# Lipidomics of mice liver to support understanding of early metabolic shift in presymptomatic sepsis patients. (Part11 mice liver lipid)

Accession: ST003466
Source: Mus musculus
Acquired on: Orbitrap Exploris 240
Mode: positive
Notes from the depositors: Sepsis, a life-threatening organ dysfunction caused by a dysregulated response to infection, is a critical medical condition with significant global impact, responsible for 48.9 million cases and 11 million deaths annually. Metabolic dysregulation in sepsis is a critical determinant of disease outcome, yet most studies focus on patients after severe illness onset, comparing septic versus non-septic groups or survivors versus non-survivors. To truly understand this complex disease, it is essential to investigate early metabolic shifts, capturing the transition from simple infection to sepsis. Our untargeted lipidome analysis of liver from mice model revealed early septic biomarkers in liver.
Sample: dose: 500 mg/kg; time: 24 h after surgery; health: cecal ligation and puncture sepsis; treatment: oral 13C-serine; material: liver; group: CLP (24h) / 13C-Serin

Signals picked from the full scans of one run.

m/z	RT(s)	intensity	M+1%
892.832	1001	3.9e5	44
871.715	1001	3.5e5	63
866.819	1001	3.2e5	57
845.700	1001	2.6e5	71
834.827	1001	2.3e5	55
778.764	1001	1.9e5	-
783.721	1001	1.5e5	63
803.590	1001	1.4e5	-
748.543	1001	1.2e5	-
985.230	1001	1.2e5	-
984.895	1001	1.1e6	66
933.788	1001	1.1e6	60
944.864	1001	1.1e6	68
949.762	1001	6.2e5	69
970.879	1001	4.2e5	81
739.887	1001	1.7e5	-
943.844	1001	1.6e5	-
778.915	1001	1.5e5	-
818.592	1001	1.2e5	-
1042.768	1002	1.2e5	-
1285.858	1004	1.5e5	187
843.742	1009	1.8e5	61
838.786	1009	3.3e5	59
1323.369	1009	2.2e5	132
890.813	1009	1.7e5	60
894.849	1010	3.6e5	58
946.880	1010	1.9e5	-
916.828	1010	1.3e5	-
860.806	1010	1.2e5	-
1354.251	1011	5.8e5	90
864.799	1011	1.3e5	-
717.724	1011	1.2e5	-
680.633	1011	7.8e5	56
696.607	1011	4.1e5	52
1337.265	1011	3.5e5	-
1332.320	1011	2.8e5	-
1026.995	1011	2.5e5	69
1316.294	1011	2.0e5	72
703.709	1011	1.6e5	-
1331.232	1012	3.4e5	83
1326.278	1012	2.9e5	115
935.804	1016	2.8e5	84
904.832	1017	6.9e5	64
878.817	1017	5.2e5	57
909.788	1017	4.4e5	63
930.848	1017	4.4e5	71
960.895	1017	4.1e5	68
908.864	1017	4.0e5	66
883.772	1017	3.1e5	64
934.878	1017	2.9e5	58
986.911	1017	2.6e5	69
925.762	1017	2.4e5	64
899.745	1017	1.6e5	63
951.777	1017	1.4e5	72
852.801	1017	7.1e5	64
857.757	1017	4.1e5	55
956.862	1017	1.8e5	73
873.731	1017	1.8e5	64
1295.177	1019	1.3e5	96
1397.387	1019	1.7e5	101
866.816	1023	1.3e5	61
885.789	1032	2.9e5	67
908.862	1032	1.3e5	56
906.847	1032	1.3e5	83
880.833	1032	4.5e5	70
936.895	1032	2.9e5	60
901.762	1032	1.6e5	53
964.926	1046	2.1e5	56
913.820	1046	1.6e5	70
908.863	1047	3.1e5	61
922.879	1051	1.2e5	59
936.895	1059	1.9e5	62
992.958	1060	1.3e5	62
950.910	1064	1.3e5	57
1195.125	1067	2.3e5	100
1284.118	1081	1.6e5	104
1263.188	1081	3.7e5	106
839.624	1089	1.4e5	-
1331.250	1094	1.8e5	101
743.545	1113	1.2e5	-
1006.720	1131	1.4e5	-
818.592	1133	1.2e5	-
459.362	1140	1.4e5	-
856.639	1148	1.2e5	-
338.342	1149	2.3e5	-
549.507	1153	1.3e5	-
772.568	1162	1.5e5	-
774.565	1173	1.3e5	56
682.180	1174	1.3e5	-
817.609	1176	1.7e5	-
856.305	1176	1.3e5	-
277.910	1188	1.6e5	-
228.105	1190	8.9e5	-
927.189	1195	1.2e5	-
748.544	1199	1.2e5	-
926.687	1200	1.2e5	-
869.647	1207	1.3e5	-
371.241	1215	7.0e5	-
781.583	1215	1.6e5	-
745.548	1218	1.6e5	-
686.440	1220	1.2e5	-
372.244	1223	1.7e5	-
218.920	1227	1.6e5	-
936.569	1233	1.2e5	-
868.647	1234	1.3e5	102
840.126	1236	1.3e5	-
740.555	1237	1.7e5	-
740.221	1239	1.6e5	-
294.939	1242	2.0e5	-
722.582	1243	2.1e5	24
245.100	1245	2.2e5	-
731.536	1245	1.3e5	-
243.942	1247	2.5e5	-
803.589	1253	1.2e5	-
216.923	1256	4.8e5	-
420.885	1259	2.6e5	-
488.873	1259	2.4e5	-
217.105	1259	2.3e5	-
352.898	1259	1.8e5	-
692.835	1259	1.8e5	-
447.904	1259	1.6e5	-
345.898	1259	1.6e5	-
332.331	1259	1.5e5	-
284.331	1259	1.2e5	-
304.300	1260	4.0e5	18
556.860	1260	2.2e5	-
624.848	1260	1.9e5	-
569.434	1260	1.5e5	35
295.957	1260	4.2e5	-
310.009	1260	1.4e5	-
368.425	1260	1.3e5	-
362.926	1261	6.5e5	8
272.944	1261	5.3e5	12
476.907	1261	2.2e5	22
304.895	1261	1.7e5	-
974.816	1261	1.3e5	-
279.179	1261	1.3e5	-
430.914	1262	9.8e5	7
498.901	1262	6.7e5	8
566.889	1262	6.5e5	7
634.876	1262	5.9e5	8
702.864	1262	4.1e5	11
242.925	1262	3.8e5	-
395.411	1262	3.7e5	-
408.919	1262	3.3e5	20
770.851	1262	3.0e5	20
838.839	1262	2.5e5	-
544.894	1262	2.3e5	-
446.888	1262	2.2e5	-
612.881	1262	2.1e5	28
582.863	1262	1.6e5	-
346.009	1262	1.6e5	-
906.826	1262	1.6e5	-
378.900	1262	1.5e5	-
650.850	1262	1.5e5	-
718.837	1262	1.4e5	-
816.844	1262	1.2e5	29
440.870	1262	1.2e5	-
492.884	1262	2.9e5	-
560.871	1262	2.7e5	-
628.858	1262	2.6e5	-
696.846	1262	2.3e5	-
764.833	1262	2.0e5	27
680.869	1262	1.9e5	25
340.932	1262	1.8e5	-
220.935	1262	1.6e5	-
514.875	1262	1.6e5	-
748.856	1262	1.5e5	28
356.909	1262	1.5e5	-
832.821	1262	1.5e5	33
968.796	1262	1.2e5	-
288.922	1263	7.2e5	5
424.897	1263	3.3e5	-
776.806	1263	1.2e5	-
300.895	1263	2.1e5	-
436.871	1263	1.5e5	-
504.859	1263	1.4e5	-
368.883	1264	1.5e5	-
232.908	1265	1.4e5	-
362.866	1268	1.4e5	-
294.878	1268	1.3e5	-
513.843	1273	1.9e5	-
